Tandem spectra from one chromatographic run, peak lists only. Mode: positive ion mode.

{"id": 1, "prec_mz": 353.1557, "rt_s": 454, "mass_to_charge": [131.0896,161.1370,171.0015,189.0162,190.0160,204.9158,204.9728,219.1908,226.0265,267.1599,271.0927,272.0976,273.1071,274.0966,287.1825,288.9171,297.1466,297.2093,300.0424,308.2408,311.1619,311.2146,314.2010,315.1962,332.3092,344.1891,350.4018,351.2077], "RelativeIntensity": [7.4,8.2,11.2,31.3,6.1,5.6,6.6,6.1,6.5,11.2,100.0,23.9,5.6,6.8,6.2,7.5,6.9,7.0,6.4,5.6,6.4,6.6,8.4,8.3,6.9,5.8,5.7,9.4]}

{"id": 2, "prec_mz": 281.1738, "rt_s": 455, "mass_to_charge": [107.0852,111.0761,121.1012,128.9969,131.0303,149.0206,149.0994,156.8900,162.9718,173.1332,197.9136,198.9257,198.9537,203.1076,213.1828,216.9509,217.1269,233.1766,236.1339,240.0659,243.0655,247.2507,253.0585,263.1333,265.1777,279.1211,279.1577,279.1920], "RelativeIntensity": [41.1,47.4,52.6,45.3,47.4,100.0,48.4,54.7,50.5,41.1,48.4,41.1,40.0,44.2,53.7,53.7,40.0,42.1,53.7,46.3,46.3,46.3,56.9,42.1,53.7,54.7,47.4,46.3]}

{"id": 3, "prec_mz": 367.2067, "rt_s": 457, "mass_to_charge": [101.0197,123.1161,124.1141,171.1178,174.1355,189.0856,203.1336,203.7979,218.1580,252.8787,257.1640,258.1503,263.1049,272.1366,281.1973,283.1364,285.1320,287.3104,297.1333,297.2156,309.2309,321.1025,327.2196,345.2133,365.0793,365.1702,365.1997,365.2546], "RelativeIntensity": [46.0,41.6,43.4,78.8,48.7,42.5,68.2,43.4,54.0,43.4,46.0,68.2,44.3,46.0,50.4,48.7,45.2,66.4,42.5,46.0,43.4,42.5,46.0,100.0,54.9,65.5,44.3,64.6]}

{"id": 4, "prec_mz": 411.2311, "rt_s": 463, "mass_to_charge": [135.0801,153.0552,167.0677,193.0844,201.0961,203.1054,238.0742,239.1287,243.1248,277.1522,283.1668,284.1679,287.1633,295.1672,301.1398,325.2042,339.1848,353.2058,354.2040,365.2060,366.2122,367.2018,382.1931,382.2201,391.2186,393.2411,394.2401,409.2365], "RelativeIntensity": [6.7,5.5,8.8,9.6,7.1,16.8,6.3,6.2,6.6,5.9,15.5,10.7,6.6,16.2,7.7,7.7,11.8,22.7,9.6,100.0,25.5,8.2,7.0,7.0,6.9,33.7,6.9,19.9]}

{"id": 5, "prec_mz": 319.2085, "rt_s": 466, "mass_to_charge": [111.0398,111.0783,111.1245,135.1125,137.1257,159.0820,162.9714,164.0760,171.1227,173.1334,183.1176,203.0567,207.8724,212.9919,218.9139,229.0979,243.0354,260.1267,275.9152,279.0482,290.1867,292.2300,315.0959,316.1496,317.0172,317.0872,317.1540,317.2135], "RelativeIntensity": [84.0,85.4,77.3,53.4,66.7,86.7,65.4,53.4,61.4,57.4,78.7,66.7,57.4,56.0,61.4,64.0,69.4,56.0,68.0,54.7,58.7,56.0,57.4,65.4,66.7,100.0,96.0,93.4]}

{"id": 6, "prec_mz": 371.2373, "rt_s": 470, "mass_to_charge": [125.1338,129.0689,138.0971,155.0835,183.0988,185.1292,195.1210,196.0618,205.1069,215.1065,231.1360,237.1286,247.1615,262.1507,265.1863,289.1969,297.9982,299.1627,303.1291,305.1613,307.2045,315.1738,325.2147,326.2082,367.2269,368.2299,368.3873,369.2383], "RelativeIntensity": [16.1,16.1,19.3,19.6,25.9,21.4,17.3,17.3,16.4,17.9,17.9,17.3,19.0,16.7,24.7,23.8,20.2,25.6,20.5,18.5,28.6,17.0,40.8,24.7,36.9,36.9,33.0,100.0]}

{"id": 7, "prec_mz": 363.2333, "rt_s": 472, "mass_to_charge": [121.0264,158.9624,163.1087,175.1090,207.1357,209.1572,223.1320,233.1541,234.1585,235.1286,235.1587,245.1506,247.1646,249.1437,263.1536,274.1538,275.1616,276.1646,277.2136,303.1894,305.2483,329.2419,343.2238,345.2378,346.2486,347.2506,361.1494,361.2354], "RelativeIntensity": [10.0,7.9,6.8,17.2,8.9,8.9,8.9,8.1,43.3,23.3,8.3,10.5,8.5,6.6,6.4,11.2,100.0,13.7,10.6,10.1,12.1,8.0,6.7,22.1,13.4,6.3,9.8,8.9]}

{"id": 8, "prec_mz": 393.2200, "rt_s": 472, "mass_to_charge": [145.0614,149.0218,153.1316,178.9961,185.0511,185.1270,191.9341,203.1107,208.1193,214.0180,214.0442,233.0918,243.1342,253.0747,259.8509,281.9451,282.9017,304.2182,306.1599,323.2707,327.1687,338.1384,345.2388,346.2787,353.2692,355.8363,391.2220], "RelativeIntensity": [54.8,52.0,64.4,53.4,47.9,57.5,61.6,52.0,50.7,47.9,47.9,56.1,64.4,79.4,64.4,50.7,50.7,75.3,67.1,64.4,60.3,71.2,100.0,56.1,50.7,52.0,43.8]}

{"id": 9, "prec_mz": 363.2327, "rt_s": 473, "mass_to_charge": [121.0248,150.1124,151.0708,158.9672,175.1082,194.1284,219.1497,220.1446,223.1293,226.9502,231.1754,234.0744,234.1660,235.1307,236.1319,261.1445,264.1194,274.1526,275.1606,276.1637,286.3106,303.0426,306.7089,322.2717,345.2381,346.2433,347.2499,361.2352], "RelativeIntensity": [10.0,10.2,10.2,10.2,16.0,18.8,10.5,15.2,43.6,29.1,10.0,10.2,23.2,100.0,28.9,11.7,11.9,11.9,72.1,27.5,15.2,10.0,11.3,15.0,29.7,28.3,11.3,17.2]}

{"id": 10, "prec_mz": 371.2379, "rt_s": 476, "mass_to_charge": [109.1013,145.0977,155.1061,158.1074,159.1272,173.0605,184.1186,200.8821,201.1671,203.1409,207.1189,211.1490,229.1346,243.1067,244.1474,251.1790,253.1829,259.1429,263.1930,265.1920,289.1985,307.2084,325.2186,352.3465,353.2466,367.3115,369.2396,369.2952], "RelativeIntensity": [8.2,5.3,3.1,3.6,6.5,3.1,3.5,3.6,3.7,5.2,3.8,3.8,3.4,3.1,4.0,3.8,3.2,3.9,3.1,3.3,3.5,6.8,4.3,4.0,5.0,4.8,100.0,6.6]}

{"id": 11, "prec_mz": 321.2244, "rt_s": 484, "mass_to_charge": [107.0506,109.1060,132.0923,135.0851,139.0745,149.0562,149.1298,151.1103,158.1150,182.9431,185.1383,191.1523,199.1333,206.1120,217.1508,239.2046,251.2139,259.2084,277.2183,277.6943,278.2210,282.9025,283.1436,293.2355,294.1053,318.1639,319.1428,319.2231], "RelativeIntensity": [23.7,19.0,20.8,21.2,14.7,15.8,17.6,20.1,20.8,15.1,15.4,17.6,26.9,22.9,20.1,15.1,16.8,19.0,100.0,16.5,26.9,15.1,15.1,19.7,18.6,17.2,36.9,55.9]}

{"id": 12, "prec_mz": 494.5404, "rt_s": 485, "mass_to_charge": [108.9222,163.0988,168.0388,173.0795,187.1420,200.0816,203.0684,207.1474,218.9231,226.9472,259.1170,273.7809,288.9224,303.0602,321.2453,346.2310,354.2354,355.6753,356.8949,372.1486,397.1907,398.1949,413.1953,424.1743,429.1284,448.2153,452.2822,491.2938], "RelativeIntensity": [46.8,41.4,41.4,55.0,57.7,45.9,40.5,47.7,47.7,76.6,54.1,44.1,100.0,41.4,46.8,64.0,40.5,43.2,55.0,45.9,40.5,40.5,42.3,40.5,40.5,45.9,47.7,42.3]}

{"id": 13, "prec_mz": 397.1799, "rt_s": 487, "mass_to_charge": [80.9475,113.1309,119.0861,141.0526,154.9522,204.0621,251.1403,252.1445,257.1528,274.0803,279.1347,280.1386,280.2200,281.1504,282.1190,283.1361,287.1692,297.1479,299.2054,313.1097,321.2414,322.2445,327.9321,332.1266,339.2739,351.2176,375.2223,380.2083], "RelativeIntensity": [5.1,5.8,5.5,89.4,6.0,5.9,43.4,17.8,6.0,7.5,100.0,25.7,5.0,6.2,5.2,8.4,7.6,5.1,5.0,4.9,7.9,7.4,5.8,5.0,5.4,8.0,5.1,5.6]}

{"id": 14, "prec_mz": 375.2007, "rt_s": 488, "mass_to_charge": [95.0864,133.0306,133.0640,145.0646,146.1470,147.0801,157.0665,159.0428,171.0826,173.0917,175.0748,176.0776,187.1078,197.0932,204.2071,211.1084,215.0985,229.1512,239.1428,240.1395,251.0935,252.0973,257.1537,258.1213,258.1551,259.1581,327.1219,373.2709], "RelativeIntensity": [8.7,12.9,16.4,11.3,9.4,13.5,15.1,14.8,18.1,12.2,12.3,22.2,13.4,8.8,9.0,8.8,7.9,11.7,25.4,11.1,9.3,8.2,100.0,9.0,28.9,9.7,8.2,17.1]}

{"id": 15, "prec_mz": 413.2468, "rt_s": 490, "mass_to_charge": [128.0541,195.0998,205.1172,206.1275,207.1016,227.1337,235.1259,245.1507,246.1529,247.1306,248.1301,251.1254,253.1564,255.1565,257.1506,260.1434,286.1883,299.2473,313.1882,327.1933,335.2684,353.0791,367.2229,373.1824,381.3430,393.2460,395.2564,396.2609], "RelativeIntensity": [14.5,37.4,22.3,44.1,24.9,13.7,24.3,14.8,15.9,58.1,28.5,13.4,13.4,16.5,14.0,13.7,43.0,14.0,14.8,100.0,12.8,15.1,21.5,12.8,14.2,19.3,41.9,14.0]}

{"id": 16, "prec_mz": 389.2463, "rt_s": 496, "mass_to_charge": [93.0727,101.0397,119.0470,131.0875,142.0188,147.0870,147.1183,149.0230,177.1319,181.0820,204.1447,205.1697,216.1489,217.9963,219.1362,221.9934,259.0624,260.1742,263.3309,281.2200,282.8979,285.1829,292.1622,301.1765,302.1826,304.2184,332.2761,341.2199], "RelativeIntensity": [10.2,10.2,11.7,12.2,11.1,11.5,11.3,22.0,12.6,10.4,10.2,11.1,10.2,10.9,17.9,10.0,11.5,28.8,10.7,10.0,10.9,10.0,14.9,100.0,30.5,12.2,10.2,12.2]}

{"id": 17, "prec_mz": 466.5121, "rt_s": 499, "mass_to_charge": [137.0794,189.0939,195.0184,229.1617,230.1510,242.2867,246.9918,265.1915,270.3078,287.8513,291.0716,295.7696,323.2175,348.0668,357.1973,359.1447,386.2832,390.1931,399.1567,407.2214,409.2321,434.2148,444.7039,445.2861,457.9465,463.2913,463.3537,463.7750], "RelativeIntensity": [55.2,52.9,52.9,49.4,58.6,51.7,58.6,48.3,48.3,52.9,55.2,51.7,50.6,49.4,92.0,49.4,47.1,59.8,49.4,62.1,54.0,48.3,50.6,48.3,55.2,100.0,70.1,94.3]}

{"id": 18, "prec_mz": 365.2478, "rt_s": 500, "mass_to_charge": [149.0898,179.1062,180.1031,186.1332,191.1437,203.1449,222.1631,226.9526,230.1719,237.1462,239.0582,249.1538,251.1586,263.1595,277.1833,280.8936,284.8771,285.2065,285.2300,286.3105,291.1907,308.1888,311.1958,331.2315,331.2658,347.2537,348.2639,363.2409], "RelativeIntensity": [26.2,16.6,16.9,16.6,20.9,16.9,57.3,61.9,20.9,26.8,16.2,25.2,36.1,100.0,25.8,21.2,16.6,18.2,16.6,17.6,26.5,16.9,45.7,16.9,26.2,31.5,40.4,17.9]}

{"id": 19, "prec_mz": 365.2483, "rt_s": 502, "mass_to_charge": [110.0362,123.0414,135.0524,149.0935,151.0820,191.1427,193.1210,221.0986,221.1499,222.1600,223.1614,226.9513,239.1503,251.2007,257.2076,263.1615,264.1605,265.1647,286.3118,291.1901,294.1489,308.2549,325.2419,325.2922,347.2581,348.2658,362.6968,363.1637], "RelativeIntensity": [6.6,6.0,9.9,26.8,6.6,7.4,11.4,6.5,10.0,21.9,8.3,9.2,6.8,6.5,6.4,100.0,32.0,9.5,9.7,18.8,7.3,6.4,8.6,12.6,40.8,7.7,8.6,14.0]}

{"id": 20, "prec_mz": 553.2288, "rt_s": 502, "mass_to_charge": [165.1179,174.0776,209.1370,224.0501,226.9432,231.0816,242.9294,249.1450,251.0871,257.0959,306.1096,311.2780,317.2124,357.1516,365.2615,399.4544,419.1635,420.1910,425.2283,452.2521,462.8784,475.7703,483.2491,523.3695,535.2335,551.3496,551.4242,551.6336], "RelativeIntensity": [28.6,30.9,35.7,41.3,33.3,37.3,35.7,38.1,30.2,42.8,30.2,28.6,30.2,38.1,29.4,29.4,47.6,36.5,28.6,28.6,29.4,36.5,34.9,30.9,32.5,100.0,39.7,29.4]}

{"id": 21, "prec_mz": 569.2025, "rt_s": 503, "mass_to_charge": [151.0775,158.9604,173.0738,183.1155,193.1167,226.9506,237.1423,245.1470,259.1043,318.1782,338.2309,362.9227,395.9073,428.2267,430.9200,441.3030,449.8230,476.2841,512.7166,513.2620,559.4280,559.6870,566.4310,566.6442,567.2715,567.3208,567.3682,567.4120], "RelativeIntensity": [51.9,69.1,33.7,40.9,39.1,100.0,40.0,40.9,39.1,40.0,34.6,63.7,44.6,38.2,57.3,36.4,38.2,34.6,39.1,37.3,40.9,50.0,41.8,40.0,40.0,34.6,42.8,39.1]}

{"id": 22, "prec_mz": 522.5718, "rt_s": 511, "mass_to_charge": [167.0777,219.1026,221.1283,228.0991,257.1598,268.2955,270.3125,295.2697,302.1390,303.1431,317.2089,320.9454,327.2192,342.1653,370.9781,455.7721,476.7912,478.2961,485.2900,506.2998,519.2888,519.3328,520.3007,520.5550], "RelativeIntensity": [100.0,62.1,74.1,93.1,63.8,74.1,68.9,68.9,75.9,67.2,62.1,62.1,82.7,81.0,77.6,63.8,68.9,77.6,82.7,60.4,63.8,67.2,75.9,60.4]}

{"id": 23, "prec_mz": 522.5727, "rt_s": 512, "mass_to_charge": [123.0389,133.0961,135.0642,144.1235,151.1140,194.0885,203.0600,270.3153,273.1918,317.1562,343.1237,362.8127,372.2025,388.8693,395.2615,411.3325,423.2857,438.2847,456.3125,469.2857,472.8799,473.8304,481.5625,487.7581,500.2638,519.8112,520.5330,520.5920], "RelativeIntensity": [30.6,30.6,36.8,45.2,31.3,29.9,37.5,100.0,36.1,38.2,30.6,36.8,36.1,35.4,32.6,30.6,38.2,36.1,32.6,39.6,30.6,30.6,30.6,34.0,31.3,30.6,38.2,39.6]}

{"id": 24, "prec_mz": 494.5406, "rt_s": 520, "mass_to_charge": [123.1121,137.0541,193.1695,203.1797,220.9360,225.0412,226.9516,227.0641,239.1082,242.2896,270.3085,288.9181,309.8903,313.2030,313.2383,317.0577,335.1417,349.1602,356.9049,397.0999,409.1325,417.2400,420.3232,469.7958,491.3705,492.2709,492.5447,492.8054], "RelativeIntensity": [53.6,66.7,60.9,55.1,100.0,58.0,75.4,62.3,73.9,66.7,55.1,84.0,76.8,59.4,66.7,53.6,59.4,55.1,55.1,53.6,68.1,55.1,56.5,65.2,63.8,58.0,59.4,55.1]}

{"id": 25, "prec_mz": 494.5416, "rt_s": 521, "mass_to_charge": [159.1224,161.1246,192.9669,201.0540,201.8563,210.9949,215.1260,226.9491,271.1296,288.9215,363.1272,387.0579,397.2143,399.2837,402.1862,403.2027,424.8962,463.3885,471.7548,491.9867,492.2516,492.5438], "RelativeIntensity": [78.2,100.0,62.5,71.9,71.9,65.7,57.8,75.0,59.4,64.1,67.2,68.8,73.5,93.8,70.4,75.0,37.5,70.4,78.2,56.3,56.3,54.7]}

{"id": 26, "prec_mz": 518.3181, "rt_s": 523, "mass_to_charge": [59.0066,123.0429,169.9919,171.0862,211.1274,219.0668,220.9533,270.3299,281.3201,347.8207,349.1806,352.2071,362.9291,363.2060,370.2265,397.1737,418.0186,429.2840,474.1907,480.1687,485.2543,489.4988,504.5002,515.2700,515.3224,515.3919,516.3959], "RelativeIntensity": [72.4,62.1,62.1,94.8,79.3,62.1,93.1,68.9,63.8,100.0,62.1,75.8,72.4,70.7,74.1,75.8,75.8,62.1,60.3,82.8,70.7,68.9,63.8,96.5,75.8,79.3,72.4]}

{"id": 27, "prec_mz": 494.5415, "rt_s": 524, "mass_to_charge": [95.1015,220.9297,224.1213,238.2275,242.2874,288.9212,327.1611,344.2554,362.1789,378.2040,427.2946,436.8304,438.9086,441.3638,441.8448,441.8825,491.2796,491.7870,492.7983], "RelativeIntensity": [54.0,100.0,46.0,59.2,94.8,89.5,46.0,60.5,52.6,48.7,67.1,61.8,47.4,67.1,46.0,54.0,54.0,48.7,82.9]}

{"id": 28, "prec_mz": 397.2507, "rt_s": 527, "mass_to_charge": [123.1270,128.1395,131.0714,140.0522,141.9598,147.0723,161.1270,162.9691,166.1321,200.9747,215.0206,250.1197,291.1729,304.1313,312.1352,313.1720,320.1897,327.9177,331.1714,354.1886,356.2004,358.2430,359.2081,362.1905,362.3307,394.2104,395.2548,395.2889], "RelativeIntensity": [46.2,38.5,39.2,35.4,36.2,41.5,35.4,46.9,47.7,40.8,38.5,40.0,46.9,38.5,36.9,100.0,46.9,40.0,65.4,40.0,43.9,36.2,40.8,38.5,36.2,73.9,63.1,67.7]}

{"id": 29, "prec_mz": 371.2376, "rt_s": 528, "mass_to_charge": [97.0131,121.0968,139.1120,175.1530,178.0811,193.0799,201.1269,203.9822,218.0928,225.1892,235.1776,257.9131,272.1426,273.1416,288.9236,292.2910,297.1189,301.2089,302.2146,304.2525,305.2566,305.2914,333.2224,337.3551,340.2105,356.2940,369.2223,369.2624], "RelativeIntensity": [49.4,64.9,78.0,49.4,58.5,53.3,54.6,58.5,52.0,54.6,59.8,61.1,49.4,49.4,55.9,52.0,54.6,100.0,80.6,57.2,52.0,66.2,59.8,78.0,57.2,50.6,100.0,88.3]}

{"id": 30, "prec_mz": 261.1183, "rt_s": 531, "mass_to_charge": [122.1022,123.0417,123.1137,133.1532,135.0825,159.1172,160.1432,162.9717,171.1150,181.0711,189.1675,197.1138,203.1447,217.0539,217.1858,223.1899,227.1320,228.1110,258.2769,259.0788,259.1135,259.1442,259.1958,259.2256,259.2792], "RelativeIntensity": [55.9,61.3,45.1,41.9,40.8,50.5,40.8,50.5,48.4,41.9,55.9,62.3,37.6,40.8,58.0,41.9,44.1,60.2,90.3,37.6,100.0,84.9,40.8,45.1,44.1]}

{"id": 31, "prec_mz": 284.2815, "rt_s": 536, "mass_to_charge": [120.0763,121.1009,123.1159,144.1414,146.9951,171.1410,172.1710,173.1282,184.0480,186.1764,201.0199,203.1816,205.1894,208.9729,209.1513,214.1839,238.9840,245.1399,255.1210,255.8367,257.1596,260.2327,262.1111,263.1595,267.8000,268.2961,282.2224,282.2881], "RelativeIntensity": [95.2,66.1,77.4,95.2,71.0,69.3,61.3,69.3,92.0,72.6,62.9,74.2,66.1,66.1,72.6,75.8,61.3,64.5,72.6,72.6,62.9,67.7,100.0,75.8,96.8,77.4,77.4,85.5]}

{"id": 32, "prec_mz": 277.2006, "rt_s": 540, "mass_to_charge": [86.0982,107.0874,109.0987,122.0538,135.1172,147.9014,148.0031,148.9830,149.0194,169.1239,173.1230,176.9437,192.1796,201.1639,205.0841,212.0136,215.1784,220.9447,231.1814,233.1895,234.1535,235.1658,245.1930,257.0703,257.1565,267.1589,269.1078,275.1141], "RelativeIntensity": [71.8,67.6,63.4,53.5,100.0,81.7,64.8,69.0,60.6,88.8,60.6,56.3,55.0,60.6,70.4,56.3,57.8,55.0,56.3,56.3,57.8,70.4,71.8,69.0,60.6,64.8,69.0,63.4]}

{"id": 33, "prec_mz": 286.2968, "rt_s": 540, "mass_to_charge": [145.1190,209.1054,220.9329,233.9678,245.1182,265.8949,266.1481,282.9151,284.2888,284.3301], "RelativeIntensity": [41.3,35.6,36.5,39.4,42.3,33.7,36.5,50.0,100.0,31.7]}

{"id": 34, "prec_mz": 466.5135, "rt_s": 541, "mass_to_charge": [126.0707,129.9868,137.0932,145.0974,159.1097,181.2185,221.0867,226.9432,227.1981,231.1753,242.2977,262.9272,285.1659,301.1779,301.2504,336.9353,367.9519,381.3462,446.9936,457.2944,463.2210,463.2761,464.2840], "RelativeIntensity": [62.0,74.7,59.2,85.9,54.9,71.9,74.7,49.3,52.1,67.6,77.5,71.9,53.5,76.1,50.7,57.8,66.2,52.1,54.9,53.5,64.8,100.0,71.9]}

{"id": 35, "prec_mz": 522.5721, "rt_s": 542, "mass_to_charge": [147.9890,185.8946,193.1221,221.1435,264.1006,270.3139,271.3169,276.2038,317.1635,321.2315,323.2358,336.8412,356.9043,359.8772,371.3548,379.0536,387.2034,409.9012,455.2769,455.3591,460.9632,480.4586,480.4935,481.3795,517.9784,518.8526,519.3489,520.5919], "RelativeIntensity": [38.7,31.7,39.4,30.3,33.8,100.0,32.4,43.7,35.2,28.9,38.0,28.9,31.7,45.8,35.9,29.6,32.4,30.3,81.0,31.0,31.0,33.8,31.0,29.6,40.1,31.0,30.3,86.6]}

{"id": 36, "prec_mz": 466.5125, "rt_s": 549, "mass_to_charge": [147.1110,160.9755,177.0910,179.0654,191.0665,203.1051,243.2987,257.1310,285.8687,286.9702,326.0500,347.7729,370.1772,370.2297,391.2074,391.2429,392.2592,394.2801,395.9892,410.8193,419.5139,432.3019,449.0916,450.7803,463.2825,463.7714,464.2825,464.7717], "RelativeIntensity": [28.4,35.5,36.9,34.0,36.9,37.6,31.9,30.5,35.5,28.4,30.5,29.8,29.1,29.8,56.0,27.7,30.5,29.1,29.8,29.8,39.7,100.0,27.7,27.7,87.9,57.5,68.1,42.6]}

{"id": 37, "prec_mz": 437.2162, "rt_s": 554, "mass_to_charge": [123.1182,135.0455,142.1374,175.1506,189.1319,203.1817,218.0932,235.1688,252.8753,288.9122,289.2032,289.3013,302.2150,320.8526,328.1342,342.3530,357.1967,359.8196,370.0164,375.2646,396.7896,397.1069,399.0010,399.2595,407.2208,435.1442,435.2939,435.3338], "RelativeIntensity": [49.6,36.0,43.2,39.2,42.4,31.2,40.0,39.2,29.6,36.0,37.6,33.6,40.0,36.0,32.0,35.2,35.2,36.8,32.8,29.6,46.4,37.6,45.6,35.2,36.0,37.6,100.0,30.4]}

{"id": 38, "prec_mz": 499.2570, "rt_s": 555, "mass_to_charge": [121.0990,142.0897,158.9613,203.1415,226.9513,232.2656,299.1967,329.1484,330.1591,347.1577,362.9260,384.0124,430.7985,441.2325,442.2363,455.3317,463.7685,466.2447,467.2585,468.2430,481.2708,482.2719,482.3428,484.2640,495.5575,496.5624,497.3148,497.5768], "RelativeIntensity": [15.0,19.3,15.6,15.0,73.9,15.0,28.8,25.8,16.3,83.4,20.2,16.3,15.6,54.6,15.6,17.5,18.7,19.6,26.4,17.8,100.0,34.4,17.2,19.6,22.4,28.5,15.9,21.8]}

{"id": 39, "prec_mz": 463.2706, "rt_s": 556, "mass_to_charge": [188.9564,189.1644,200.9518,226.8497,226.9487,232.1928,242.2903,265.1290,270.3199,276.1562,327.1572,335.1979,353.2198,356.2074,363.2475,377.8903,385.2337,387.2369,402.3028,421.2760,460.3018,461.1705,461.2816,461.3176,463.2741], "RelativeIntensity": [18.3,25.2,21.8,17.8,26.2,18.3,19.8,22.8,24.8,30.2,24.3,30.7,20.8,21.3,22.8,32.2,21.8,18.3,19.8,19.8,27.7,18.8,20.3,30.2,100.0]}

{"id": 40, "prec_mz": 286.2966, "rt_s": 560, "mass_to_charge": [91.0504,111.1162,113.0569,117.0726,121.0993,129.0728,130.0800,143.0854,145.1051,147.1160,173.1361,183.1151,185.1271,197.1308,198.1325,210.0535,211.1858,215.8857,227.1113,231.0424,239.1998,244.0974,267.2108,284.2913], "RelativeIntensity": [35.0,32.5,36.7,35.0,36.7,45.9,42.5,37.5,36.7,38.4,30.0,32.5,32.5,35.8,30.8,36.7,40.0,35.0,45.9,30.0,34.2,32.5,54.2,100.0]}

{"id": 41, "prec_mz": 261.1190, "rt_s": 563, "mass_to_charge": [112.1002,113.0547,116.0411,117.0596,146.1012,151.1113,169.0980,173.1319,175.1449,195.0904,197.1270,197.1530,201.1385,213.0117,215.1375,216.1312,222.1059,237.9145,257.0894,258.2928,259.0718,259.1194,259.2839], "RelativeIntensity": [41.9,34.3,52.4,46.7,37.1,37.1,42.9,37.1,38.1,38.1,40.0,41.9,34.3,54.3,48.6,48.6,39.1,39.1,41.9,46.7,40.0,100.0,60.0]}

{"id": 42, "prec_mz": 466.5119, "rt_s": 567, "mass_to_charge": [108.0785,149.1071,155.0689,163.1573,203.1026,219.0999,223.0833,242.2808,243.2960,256.2067,262.9193,283.1701,350.7604,359.0882,389.1638,400.8167,407.9769,408.2041,409.2132,410.2219,411.2083,431.2711,459.1439,461.1508,463.2791,463.7729,463.8131,464.2932], "RelativeIntensity": [28.6,38.5,28.0,31.7,27.3,29.2,28.6,46.6,31.1,28.0,31.1,29.2,29.8,26.7,31.7,28.6,31.7,41.6,66.5,54.1,41.0,32.9,27.3,27.3,100.0,31.7,28.6,36.0]}

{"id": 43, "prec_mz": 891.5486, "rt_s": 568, "mass_to_charge": [145.1072,158.9657,226.9509,265.9650,287.1798,325.0702,340.6543,367.9029,408.2043,409.2109,410.2232,420.3141,422.9132,463.1404,465.2769,466.2848,466.5296,467.2698,467.2848,468.2827,492.2697,578.4971,619.4023,738.3591,806.4406,823.5258,843.5799,873.5663], "RelativeIntensity": [11.3,9.0,34.3,10.0,12.8,10.2,9.0,9.8,19.6,14.9,14.1,11.5,9.4,8.5,100.0,16.4,24.5,9.4,16.4,18.1,9.6,9.6,9.2,10.4,9.6,9.6,9.0,9.4]}

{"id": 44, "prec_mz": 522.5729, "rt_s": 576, "mass_to_charge": [117.0658,176.1050,184.8874,252.8758,270.3135,271.3135,371.1726,388.8616,486.9651,518.8474,520.5875], "RelativeIntensity": [34.2,32.9,44.9,41.8,100.0,38.0,34.2,48.7,38.6,35.5,69.6]}

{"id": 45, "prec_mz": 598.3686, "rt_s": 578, "mass_to_charge": [135.1169,147.1179,184.1232,220.9323,226.9484,239.1035,301.2083,320.8697,336.2335,340.8697,345.1566,345.9077,391.9745,430.9088,461.2686,498.9093,499.2606,505.8282,509.2315,584.4315,587.3954,587.9079,588.3874,595.3762,595.9187,596.3804,596.3912,596.4840], "RelativeIntensity": [14.7,13.0,12.7,21.4,42.0,13.2,15.8,13.2,16.9,13.8,14.1,14.4,16.9,18.9,13.2,13.8,13.2,14.7,13.0,13.0,15.5,24.8,14.7,100.0,75.2,37.7,40.6,14.1]}

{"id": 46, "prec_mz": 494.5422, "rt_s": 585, "mass_to_charge": [140.1178,143.0901,177.1286,192.0108,200.9573,203.1301,226.9488,242.2924,249.1411,263.0910,288.9218,316.2055,336.1786,394.8404,399.3618,404.3731,418.3681,424.8947,430.9138,443.2929,453.7917,463.2761,464.2827,464.7546,490.4366,491.3180,492.2988,492.5458], "RelativeIntensity": [25.0,30.0,26.0,23.0,21.0,22.5,87.0,24.0,24.0,26.0,48.5,21.0,22.0,21.0,20.5,21.0,25.5,31.5,22.5,24.0,25.5,20.5,23.5,25.5,22.5,55.5,30.5,100.0]}

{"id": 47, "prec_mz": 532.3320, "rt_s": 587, "mass_to_charge": [110.1029,133.0865,144.0801,163.0755,168.0745,173.0887,228.9592,232.1292,255.9352,321.2373,342.7024,393.1461,395.2268,405.2386,440.2397,453.7855,465.2163,465.7812,474.2947,499.3411,521.3701,521.8618,529.2526,529.5458,529.8268,529.8654,530.3262,530.3918], "RelativeIntensity": [25.9,25.3,28.2,27.0,28.2,29.9,25.9,35.6,26.4,26.4,30.5,34.5,29.9,36.2,25.3,50.6,100.0,25.3,30.5,28.7,81.6,62.1,32.7,27.6,37.4,30.5,28.7,62.6]}

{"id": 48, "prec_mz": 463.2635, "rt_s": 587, "mass_to_charge": [141.9546,155.0387,165.1177,168.9529,181.0869,190.9727,200.1571,215.0366,227.9604,242.2909,244.9714,262.9300,270.2219,270.3103,271.8537,298.0253,343.1889,344.2590,361.2287,384.2038,393.2132,394.2123,399.1953,421.2051,430.2784,452.7934,460.9015,461.2903], "RelativeIntensity": [78.5,61.6,60.0,64.6,64.6,64.6,67.7,69.3,66.2,58.5,69.3,58.5,89.2,66.2,53.9,53.9,67.7,64.6,90.8,76.9,72.3,100.0,61.6,63.1,69.3,63.1,66.2,67.7]}

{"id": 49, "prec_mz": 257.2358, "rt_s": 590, "mass_to_charge": [103.0703,104.0770,107.0853,115.0719,117.0893,133.1050,135.1148,153.1242,159.1348,160.1004,186.9403,193.1963,209.1889,210.0965,211.2115,229.2157,230.2171,245.1586,247.2283,249.2328], "RelativeIntensity": [4.0,5.1,4.1,4.7,13.6,5.6,6.6,5.6,4.0,5.4,5.7,4.6,4.6,4.8,4.1,100.0,16.1,5.0,7.1,5.2]}

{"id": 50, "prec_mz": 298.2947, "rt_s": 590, "mass_to_charge": [97.1015,121.8735,141.1212,158.9641,184.8914,229.2141,230.2216,247.2197,252.2394,252.8657,257.2516,258.2384,279.1447], "RelativeIntensity": [31.9,33.6,34.5,32.8,40.5,100.0,47.4,36.2,36.2,31.0,58.6,42.2,30.2]}

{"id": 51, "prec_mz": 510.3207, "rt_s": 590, "mass_to_charge": [158.9641,162.9765,227.0660,229.2220,230.9302,242.2721,243.1185,257.2408,257.3033,270.2418,290.9217,298.3177,306.8948,373.7168,378.9017,403.7739,453.2132,454.8035,457.1070,493.3953,495.3912,499.3372,499.8394,507.3157,507.7990,508.2810,508.3405,508.5791], "RelativeIntensity": [8.3,8.3,11.2,21.1,8.3,10.6,10.0,33.7,8.9,12.2,8.1,8.1,8.3,11.8,9.3,8.7,12.0,9.1,10.2,10.6,8.3,19.7,9.6,31.7,8.7,10.0,9.6,100.0]}

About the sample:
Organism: Cyanobacteria
Mass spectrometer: maXis
Preparation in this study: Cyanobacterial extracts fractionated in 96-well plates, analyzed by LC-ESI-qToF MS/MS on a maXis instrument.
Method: LC-ESI-qToF MS/MS, maXis
Title: Cyanobacteria
